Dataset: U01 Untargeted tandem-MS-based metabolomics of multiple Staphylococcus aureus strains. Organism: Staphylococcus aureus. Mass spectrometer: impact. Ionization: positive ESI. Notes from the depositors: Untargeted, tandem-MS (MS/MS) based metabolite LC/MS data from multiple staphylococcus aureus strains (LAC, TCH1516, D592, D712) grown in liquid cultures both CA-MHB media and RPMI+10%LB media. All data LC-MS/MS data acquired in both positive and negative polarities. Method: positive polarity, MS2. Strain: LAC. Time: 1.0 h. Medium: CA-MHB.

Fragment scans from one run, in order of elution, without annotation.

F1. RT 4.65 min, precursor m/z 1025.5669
342.1811 8; 455.2645 10; 583.3235 32; 584.3270 10; 781.4600 44; 782.4628 18; 827.4293 100; 828.4323 43; 829.4349 11; 1025.5656 71

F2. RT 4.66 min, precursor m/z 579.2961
167.0801 18; 183.1490 24; 185.0924 15; 207.1129 13; 212.1029 13; 229.1545 100; 230.1586 10; 288.1192 11; 309.1460 15; 534.2169 22

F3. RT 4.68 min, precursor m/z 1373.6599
212.1037 10; 229.1546 23; 440.2498 55; 441.2524 12; 534.2192 11; 821.3332 11; 916.4055 12; 934.4149 62; 935.4183 29; 1373.6581 100

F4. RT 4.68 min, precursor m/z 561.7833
136.0750 55; 155.0811 24; 183.1493 24; 213.0866 17; 217.1336 44; 230.1133 100; 235.1439 41; 245.1279 20; 337.2227 38; 365.2179 23

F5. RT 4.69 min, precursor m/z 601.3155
136.0745 59; 155.0810 51; 183.1488 56; 212.1035 54; 217.1334 62; 245.1280 48; 331.1606 75; 332.1448 58; 337.2247 100; 365.2174 50

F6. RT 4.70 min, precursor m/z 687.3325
167.0812 13; 189.0868 8; 212.1033 21; 217.0821 27; 229.1550 100; 230.1581 13; 288.1202 8; 309.1445 9; 440.2539 14; 534.2216 21

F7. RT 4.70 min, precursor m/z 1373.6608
212.1039 11; 229.1555 24; 440.2513 58; 441.2542 13; 534.2220 11; 821.3324 11; 916.4064 13; 934.4172 64; 935.4210 33; 1373.6609 100

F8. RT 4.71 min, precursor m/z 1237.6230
365.2155 19; 440.2518 38; 594.3263 67; 595.3260 19; 838.4462 20; 934.4141 40; 935.4196 16; 1100.5750 100; 1101.5791 66; 1102.5818 21

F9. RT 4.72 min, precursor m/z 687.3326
167.0823 10; 189.0869 7; 212.1029 20; 217.0820 26; 229.1547 100; 230.1583 13; 288.1200 10; 309.1458 8; 440.2499 13; 534.2195 21

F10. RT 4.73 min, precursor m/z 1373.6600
212.1038 13; 229.1551 29; 440.2503 59; 441.2528 15; 534.2191 13; 821.3308 11; 916.4055 14; 934.4144 74; 935.4183 32; 1373.6606 100

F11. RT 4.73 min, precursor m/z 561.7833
136.0749 62; 155.0815 25; 183.1487 32; 213.0871 20; 217.1328 52; 230.1137 100; 235.1441 44; 245.1270 20; 337.2247 43; 365.2172 28

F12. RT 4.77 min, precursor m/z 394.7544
110.0710 58; 136.0750 29; 166.0612 54; 217.1339 20; 220.1093 33; 229.1519 38; 233.1403 22; 237.1351 100; 245.1287 21; 350.2166 49

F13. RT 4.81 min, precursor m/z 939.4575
173.1281 29; 186.1238 100; 201.1252 35; 214.1194 53; 284.1234 60; 344.1814 27; 397.2088 40; 496.2783 35; 625.3212 26; 709.3861 32

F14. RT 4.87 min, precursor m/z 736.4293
183.1481 19; 200.1399 10; 211.1431 15; 212.1012 14; 213.1230 100; 214.1257 12; 215.1381 10; 217.0815 11; 229.1539 15; 328.2230 13

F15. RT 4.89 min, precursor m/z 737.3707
183.1504 23; 211.1452 17; 212.1031 20; 213.1245 100; 214.1295 13; 217.0843 15; 229.1564 13; 230.1159 12; 245.1277 11; 328.2232 19

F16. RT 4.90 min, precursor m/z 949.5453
197.1284 5; 213.1230 100; 214.1260 12; 340.1577 7; 440.2510 5; 453.2444 8; 635.3499 6; 638.3530 5; 653.3586 14; 654.3594 6

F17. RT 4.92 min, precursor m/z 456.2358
120.0809 10; 136.0748 100; 155.0812 13; 217.1340 19; 229.1546 21; 235.1439 25; 245.1299 11; 292.1255 15; 383.2270 10; 439.1921 14

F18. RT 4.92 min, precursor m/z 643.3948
147.0764 20; 217.1342 12; 226.1195 29; 227.1075 10; 229.1550 44; 244.1294 100; 245.1305 18; 325.1877 24; 438.2682 12; 634.3893 15

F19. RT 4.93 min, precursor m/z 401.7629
110.0716 38; 166.0603 31; 178.1345 16; 223.1557 53; 229.1548 39; 234.1227 20; 251.1504 100; 261.1331 17; 364.2348 37; 376.1964 20

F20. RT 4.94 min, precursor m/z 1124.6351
455.2643 9; 472.2397 9; 583.3235 36; 584.3264 12; 781.4600 55; 782.4631 25; 926.4984 100; 927.5011 53; 928.5035 15; 1124.6361 73

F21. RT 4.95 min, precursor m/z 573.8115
171.1490 93; 199.1077 60; 217.1331 44; 227.1026 70; 245.1276 49; 342.1807 57; 344.1812 78; 455.2648 77; 474.7429 100; 475.2449 45

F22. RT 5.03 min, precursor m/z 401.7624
110.0720 28; 166.0627 35; 178.1363 16; 223.1580 21; 229.1552 35; 234.1249 26; 251.1503 100; 261.1331 15; 364.2341 32; 376.1989 27

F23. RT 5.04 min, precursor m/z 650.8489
136.0753 14; 173.1285 25; 183.1462 20; 201.1230 37; 213.0857 15; 229.1545 21; 230.1127 100; 300.1898 18; 337.2228 29; 365.2169 26

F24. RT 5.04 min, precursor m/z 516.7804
110.0708 75; 116.0699 68; 171.0750 86; 183.1491 37; 219.0792 67; 223.1528 38; 251.1491 33; 279.1452 41; 348.2017 100; 392.2260 30

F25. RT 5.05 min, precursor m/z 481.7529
120.0795 100; 183.1468 41; 211.1445 22; 217.1329 79; 227.1017 78; 229.1532 42; 245.1284 62; 251.1513 27; 326.1679 25; 462.2899 22

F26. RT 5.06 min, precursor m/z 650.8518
155.0827 26; 173.1264 22; 183.1482 34; 201.1238 58; 229.1545 20; 230.1129 100; 244.1285 20; 300.1918 25; 337.2225 34; 365.2180 22

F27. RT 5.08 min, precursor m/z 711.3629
211.1437 34; 215.1397 38; 226.1200 39; 229.1553 67; 230.1154 39; 245.1148 100; 309.1595 44; 331.1598 40; 428.2121 85; 526.2653 34

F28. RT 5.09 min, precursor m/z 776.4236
197.1280 15; 230.1140 21; 245.1129 100; 246.1167 12; 296.1964 15; 331.1620 11; 455.2644 12; 583.3242 30; 707.4057 11; 725.4180 16

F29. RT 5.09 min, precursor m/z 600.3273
136.0751 57; 155.0827 78; 183.1508 63; 212.1033 68; 217.1363 80; 245.1296 73; 329.1805 87; 337.2238 100; 344.1803 54; 365.2177 79

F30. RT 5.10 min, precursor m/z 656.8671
183.1487 26; 213.0869 19; 213.1595 27; 217.1335 15; 229.1562 25; 230.1134 100; 231.1179 14; 244.1272 18; 337.2250 27; 365.2151 13

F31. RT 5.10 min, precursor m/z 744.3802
183.1486 70; 211.1451 37; 212.1049 40; 215.1395 83; 217.1320 63; 227.1022 62; 229.1552 100; 244.1297 58; 245.1232 46; 344.1831 66

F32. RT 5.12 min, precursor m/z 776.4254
197.1284 12; 230.1135 21; 245.1134 100; 246.1176 12; 296.1967 17; 331.1611 13; 455.2664 11; 583.3233 33; 707.4098 12; 725.4164 19

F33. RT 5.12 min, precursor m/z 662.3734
197.1277 8; 245.1129 100; 246.1167 11; 296.1971 7; 298.1761 17; 342.1805 13; 397.2440 20; 455.2659 13; 496.3123 23; 583.3226 20

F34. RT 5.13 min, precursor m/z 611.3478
169.1333 15; 197.1285 32; 217.1332 10; 245.1130 100; 246.1164 11; 296.1958 25; 342.1806 22; 395.2657 14; 455.2643 16; 583.3234 21

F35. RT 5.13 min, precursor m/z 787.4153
169.1336 11; 197.1299 15; 229.1555 12; 230.1126 45; 245.1133 100; 296.1985 12; 331.1607 20; 395.2681 11; 583.3216 28; 725.4164 17

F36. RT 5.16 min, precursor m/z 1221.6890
296.1976 10; 395.2643 11; 455.2669 9; 583.3252 23; 827.4292 65; 828.4337 28; 829.4354 10; 977.5842 20; 978.5916 10; 1221.6866 100

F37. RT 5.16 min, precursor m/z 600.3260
155.0811 65; 183.1496 69; 212.1028 61; 217.1345 100; 227.1030 54; 229.1552 53; 245.1176 93; 263.1383 90; 329.1782 80; 337.2228 82

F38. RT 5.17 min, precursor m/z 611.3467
120.0798 14; 169.1330 16; 197.1280 31; 217.1332 12; 245.1135 100; 246.1168 15; 296.1954 21; 342.1823 24; 455.2663 20; 583.3196 21

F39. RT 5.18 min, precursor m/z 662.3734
169.1338 16; 185.1646 15; 229.1543 48; 244.1281 19; 245.1131 100; 298.1754 15; 397.2436 20; 455.2642 19; 496.3141 15; 583.3258 20

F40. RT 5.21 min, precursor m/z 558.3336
86.0944 43; 110.0702 64; 116.0721 50; 120.0808 42; 171.1478 40; 183.1499 57; 226.1189 60; 229.1556 50; 342.1790 58; 479.2422 100

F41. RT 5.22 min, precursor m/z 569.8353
185.1637 50; 199.1087 35; 213.1598 49; 217.1331 36; 227.1021 33; 245.1160 100; 342.1828 77; 358.2041 35; 455.2632 68; 472.2924 34

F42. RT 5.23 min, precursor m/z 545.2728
110.0692 35; 116.0693 100; 127.0855 34; 155.0834 35; 211.1079 96; 217.1319 35; 233.1279 41; 325.1516 57; 453.2086 64; 454.1913 42

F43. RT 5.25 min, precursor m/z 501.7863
136.0750 36; 155.0821 28; 185.1650 47; 213.1597 20; 217.1332 37; 229.1546 100; 245.1277 31; 261.1241 13; 286.1748 23; 383.2301 22

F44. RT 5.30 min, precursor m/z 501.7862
120.0829 23; 136.0758 27; 155.0842 17; 183.1495 18; 185.1654 36; 217.1368 23; 229.1555 100; 245.1303 26; 286.1755 22; 383.2302 26

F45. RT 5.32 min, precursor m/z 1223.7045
472.2448 14; 583.3225 43; 584.3273 14; 752.4702 17; 753.4759 14; 880.5275 59; 881.5311 30; 926.4958 70; 927.5052 40; 1223.7003 100

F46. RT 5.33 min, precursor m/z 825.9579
199.1078 18; 227.1032 37; 230.1135 40; 296.1958 23; 331.1618 19; 344.1812 100; 583.3248 48; 584.3256 19; 707.4062 22; 725.4180 36

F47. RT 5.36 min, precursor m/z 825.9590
197.1290 19; 199.1085 21; 227.1028 43; 230.1136 33; 296.1965 25; 344.1817 100; 345.1847 17; 583.3240 48; 707.4081 23; 725.4188 44

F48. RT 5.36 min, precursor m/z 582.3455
127.0863 10; 147.0767 28; 155.0819 17; 183.1491 29; 211.1451 23; 227.1026 10; 229.1522 8; 244.1289 100; 245.1312 17; 310.2137 19

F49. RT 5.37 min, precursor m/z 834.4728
227.1029 32; 230.1141 48; 296.1978 24; 331.1621 24; 344.1815 100; 345.1844 19; 583.3242 33; 707.4087 20; 725.4183 47; 726.4225 17

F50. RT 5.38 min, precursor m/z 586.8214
120.0804 53; 211.1457 35; 217.1365 27; 219.1496 44; 245.1140 100; 263.1367 31; 342.1816 37; 360.1904 26; 455.2648 49; 583.3207 58

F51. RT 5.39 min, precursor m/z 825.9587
199.1082 22; 227.1029 41; 229.1184 18; 230.1142 35; 296.1970 29; 331.1609 24; 344.1817 100; 583.3238 47; 707.4078 21; 725.4180 39

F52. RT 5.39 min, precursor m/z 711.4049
199.1078 37; 227.1029 51; 229.1181 20; 298.1761 26; 344.1815 100; 345.1850 17; 397.2452 31; 455.2656 18; 496.3126 32; 583.3231 37

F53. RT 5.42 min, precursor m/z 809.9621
200.1392 6; 228.1357 4; 229.1543 4; 263.1387 38; 264.1411 6; 308.1938 4; 360.1905 100; 361.1942 20; 459.2594 4; 638.3463 7

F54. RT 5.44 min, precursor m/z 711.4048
199.1078 39; 227.1029 55; 229.1170 21; 298.1760 27; 342.1822 22; 344.1810 100; 397.2446 29; 455.2644 15; 496.3146 32; 583.3244 30

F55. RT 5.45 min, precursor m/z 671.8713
169.1322 73; 197.1272 100; 199.1073 36; 227.1033 50; 296.1967 83; 342.1809 31; 344.1817 88; 395.2643 28; 455.2670 29; 583.3199 32

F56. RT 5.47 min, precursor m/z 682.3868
173.1267 17; 226.1193 30; 229.1541 23; 230.1114 25; 263.1390 80; 296.1991 22; 340.1617 42; 360.1921 100; 361.1944 23; 453.2425 29

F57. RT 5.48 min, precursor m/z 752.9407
183.1509 8; 197.1272 8; 211.1449 11; 229.1545 42; 263.1388 52; 308.1958 8; 360.1932 100; 361.1941 18; 383.2293 13; 638.3510 11

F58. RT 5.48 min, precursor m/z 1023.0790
263.1395 17; 340.1637 5; 360.1918 100; 361.1933 23; 362.2036 4; 453.2466 5; 459.2585 6; 653.3623 13; 654.3660 5; 933.5352 4

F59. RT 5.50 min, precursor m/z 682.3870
169.1354 14; 173.1310 13; 197.1303 13; 226.1205 17; 263.1394 41; 296.1976 13; 340.1662 26; 360.1937 100; 361.1941 12; 453.2493 14

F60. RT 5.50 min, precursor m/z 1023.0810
263.1389 18; 264.1442 4; 340.1633 4; 360.1916 100; 361.1955 19; 453.2462 6; 459.2607 5; 638.3525 3; 653.3605 12; 654.3644 4

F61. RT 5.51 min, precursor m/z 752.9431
183.1481 13; 211.1426 15; 217.1360 8; 229.1547 25; 263.1397 68; 264.1395 9; 360.1912 100; 361.1918 16; 383.2253 12; 638.3501 9

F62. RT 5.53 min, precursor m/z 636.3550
120.0803 56; 166.0865 53; 171.1511 46; 227.1028 80; 245.1282 35; 265.1521 36; 342.1822 38; 455.2674 40; 583.3216 100; 584.3289 42

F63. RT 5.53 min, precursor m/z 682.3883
169.1325 17; 197.1312 16; 226.1205 33; 229.1537 17; 263.1382 51; 340.1643 26; 360.1920 100; 361.1947 16; 453.2421 24; 638.3507 16

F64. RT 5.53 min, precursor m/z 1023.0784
263.1389 20; 264.1410 4; 340.1610 6; 360.1921 100; 361.1939 20; 362.1995 4; 453.2455 6; 459.2601 5; 635.3502 5; 653.3614 12

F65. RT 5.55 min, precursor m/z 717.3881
169.1326 31; 245.1145 100; 310.1425 18; 342.1820 16; 381.2128 27; 409.2094 45; 455.2678 25; 508.2798 29; 583.3275 41; 584.3225 15

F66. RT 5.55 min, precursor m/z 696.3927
200.1382 46; 211.1459 11; 215.1407 11; 245.1145 100; 246.1207 11; 342.1798 23; 455.2654 12; 583.3257 24; 584.3287 13; 638.3528 11

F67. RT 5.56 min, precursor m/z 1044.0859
245.1137 100; 246.1173 11; 342.1810 7; 373.1729 8; 455.2643 8; 583.3253 35; 584.3279 13; 827.4310 46; 828.4321 21; 1032.6071 9

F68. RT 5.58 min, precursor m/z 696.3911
200.1388 51; 217.1340 11; 245.1134 100; 246.1149 11; 342.1808 21; 455.2637 18; 472.2909 11; 583.3219 34; 584.3268 12; 638.3510 15

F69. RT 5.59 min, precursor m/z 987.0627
245.1130 100; 246.1169 11; 342.1811 10; 455.2625 9; 472.2911 5; 583.3226 34; 584.3298 12; 751.4377 7; 827.4292 23; 828.4319 13

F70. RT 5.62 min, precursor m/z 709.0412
183.1124 25; 183.1494 23; 200.1395 100; 211.1427 20; 228.1338 19; 229.1555 12; 245.1150 25; 632.9972 48; 633.3319 42; 633.6628 21

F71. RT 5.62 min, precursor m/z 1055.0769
245.1133 100; 246.1183 16; 583.3245 37; 584.3260 12; 827.4296 37; 828.4328 25; 941.0126 27; 941.5121 34; 942.0164 19; 1055.0735 24

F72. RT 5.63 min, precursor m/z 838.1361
245.1141 100; 246.1172 14; 340.1615 14; 342.1816 13; 453.2450 15; 455.2656 14; 583.3231 32; 653.3610 18; 821.4193 17; 827.4312 13

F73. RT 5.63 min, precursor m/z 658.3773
120.0788 13; 195.1124 17; 211.1457 16; 217.1355 20; 245.1137 100; 342.1779 30; 455.2657 27; 486.2679 15; 583.3224 42; 584.3245 13

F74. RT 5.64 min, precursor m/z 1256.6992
245.1132 78; 453.2449 13; 455.2652 11; 583.3229 54; 584.3271 19; 653.3612 44; 654.3629 17; 827.4299 100; 828.4349 47; 829.4376 16

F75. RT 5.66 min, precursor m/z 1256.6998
245.1134 93; 455.2639 16; 583.3238 62; 584.3247 18; 635.3502 14; 653.3605 47; 654.3639 16; 827.4285 100; 828.4330 45; 1032.6082 16

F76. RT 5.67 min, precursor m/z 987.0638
245.1129 100; 246.1167 14; 342.1788 6; 355.1618 8; 455.2651 13; 472.2931 5; 583.3217 40; 584.3267 15; 827.4296 25; 828.4341 12

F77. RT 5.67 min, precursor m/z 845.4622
245.1131 100; 340.1619 16; 342.1803 12; 453.2435 22; 455.2668 17; 583.3224 32; 638.3493 12; 653.3612 17; 827.4301 16; 843.4017 92

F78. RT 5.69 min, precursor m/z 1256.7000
245.1133 74; 453.2452 12; 455.2659 14; 583.3222 53; 584.3286 16; 653.3618 39; 654.3625 16; 827.4299 100; 828.4318 38; 829.4366 14

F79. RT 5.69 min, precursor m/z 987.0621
245.1133 100; 246.1154 13; 342.1818 8; 355.1599 8; 455.2643 9; 583.3235 29; 584.3252 10; 751.4350 7; 827.4305 23; 828.4410 10

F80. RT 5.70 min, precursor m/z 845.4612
226.1197 14; 245.1135 100; 246.1145 14; 340.1638 14; 342.1791 12; 453.2447 15; 455.2621 12; 583.3236 33; 653.3573 15; 843.4025 97

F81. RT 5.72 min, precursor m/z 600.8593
110.0706 30; 127.0848 15; 155.0811 29; 183.1517 32; 229.1563 100; 230.1564 18; 245.1267 13; 251.1508 13; 348.2042 14; 461.2870 15

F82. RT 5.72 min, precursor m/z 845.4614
226.1202 15; 229.1555 24; 245.1120 87; 246.1177 18; 342.1796 20; 453.2436 22; 455.2666 15; 583.3243 24; 653.3594 21; 843.4016 100

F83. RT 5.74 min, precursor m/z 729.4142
199.1067 33; 200.1383 80; 227.1036 44; 229.1188 24; 342.1828 30; 344.1804 100; 455.2666 34; 583.3235 85; 584.3268 25; 638.3519 33

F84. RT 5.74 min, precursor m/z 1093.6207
227.1027 24; 344.1812 100; 345.1847 18; 472.2422 7; 583.3253 28; 584.3271 9; 865.4784 8; 926.4973 51; 927.5035 27; 928.5031 9

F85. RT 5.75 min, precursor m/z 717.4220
199.1087 60; 227.1033 75; 229.1186 26; 229.1521 25; 310.2115 26; 344.1803 100; 409.2797 48; 455.2621 24; 508.3464 29; 583.3274 50

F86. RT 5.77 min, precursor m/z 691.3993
183.1494 50; 199.1067 45; 211.1442 32; 227.1033 64; 229.1197 33; 245.1272 40; 342.1828 50; 344.1813 88; 455.2663 50; 583.3229 100

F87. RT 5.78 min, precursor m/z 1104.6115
227.1031 21; 344.1808 100; 345.1837 24; 583.3251 22; 926.4971 38; 927.4985 23; 990.5457 28; 991.0487 33; 991.5464 17; 1104.6062 23

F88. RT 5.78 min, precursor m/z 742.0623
183.1103 17; 183.1483 20; 200.1389 100; 201.1419 13; 228.1340 22; 344.1840 13; 666.0192 46; 666.3534 45; 666.6855 26; 667.0189 17

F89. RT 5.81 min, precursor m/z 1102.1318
227.1023 21; 344.1819 100; 345.1841 16; 472.2418 9; 583.3244 20; 584.3271 9; 926.4980 43; 927.5010 23; 990.5444 16; 991.0460 17

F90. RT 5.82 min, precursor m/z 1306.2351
227.1023 17; 344.1808 100; 345.1849 15; 453.2450 13; 472.2412 16; 583.3228 36; 653.3608 35; 926.4967 89; 927.5001 47; 928.5021 12

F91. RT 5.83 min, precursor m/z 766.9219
169.1331 63; 227.1023 49; 310.1411 39; 344.1806 93; 381.2119 52; 409.2087 100; 455.2636 36; 508.2755 83; 583.3221 95; 584.3264 38

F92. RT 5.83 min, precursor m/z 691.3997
183.1479 31; 199.1076 51; 211.1433 36; 227.1023 67; 245.1261 43; 342.1819 48; 344.1796 96; 455.2653 46; 472.2881 29; 583.3254 100

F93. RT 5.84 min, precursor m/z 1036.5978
227.1029 23; 229.1171 9; 344.1813 100; 345.1846 18; 472.2428 8; 583.3237 24; 584.3260 8; 751.4308 8; 926.4976 31; 927.4987 18

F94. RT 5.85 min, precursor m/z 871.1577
199.1073 17; 227.1018 37; 340.1615 22; 344.1813 100; 345.1840 17; 453.2444 21; 455.2638 21; 583.3218 50; 584.3268 18; 653.3605 26

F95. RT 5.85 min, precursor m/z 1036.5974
199.1069 8; 227.1024 22; 229.1180 7; 344.1813 100; 345.1847 16; 455.2625 7; 583.3231 24; 584.3280 9; 926.4997 28; 927.4974 17

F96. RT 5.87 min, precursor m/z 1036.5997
199.1082 7; 227.1022 25; 229.1192 7; 344.1816 100; 345.1834 15; 455.2617 9; 583.3229 23; 584.3248 10; 926.4975 27; 927.5027 13

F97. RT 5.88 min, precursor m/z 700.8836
155.0803 40; 183.1483 18; 211.1465 26; 217.1333 23; 229.1550 100; 230.1594 17; 245.1145 15; 286.1759 26; 383.2279 57; 384.2299 16

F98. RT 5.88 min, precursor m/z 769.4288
211.1434 31; 227.1028 31; 228.1340 26; 229.1533 29; 245.1151 100; 344.1804 43; 455.2652 25; 583.3255 52; 584.3239 27; 710.4230 26

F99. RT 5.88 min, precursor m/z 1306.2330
227.1036 14; 245.1151 20; 344.1803 100; 472.2380 12; 583.3206 35; 638.3456 12; 653.3533 20; 926.4991 66; 927.4984 35; 928.5121 11

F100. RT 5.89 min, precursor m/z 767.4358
227.1027 31; 228.1346 21; 229.1545 23; 245.1142 100; 342.1810 25; 344.1808 48; 409.2060 22; 455.2625 34; 583.3237 73; 584.3299 28
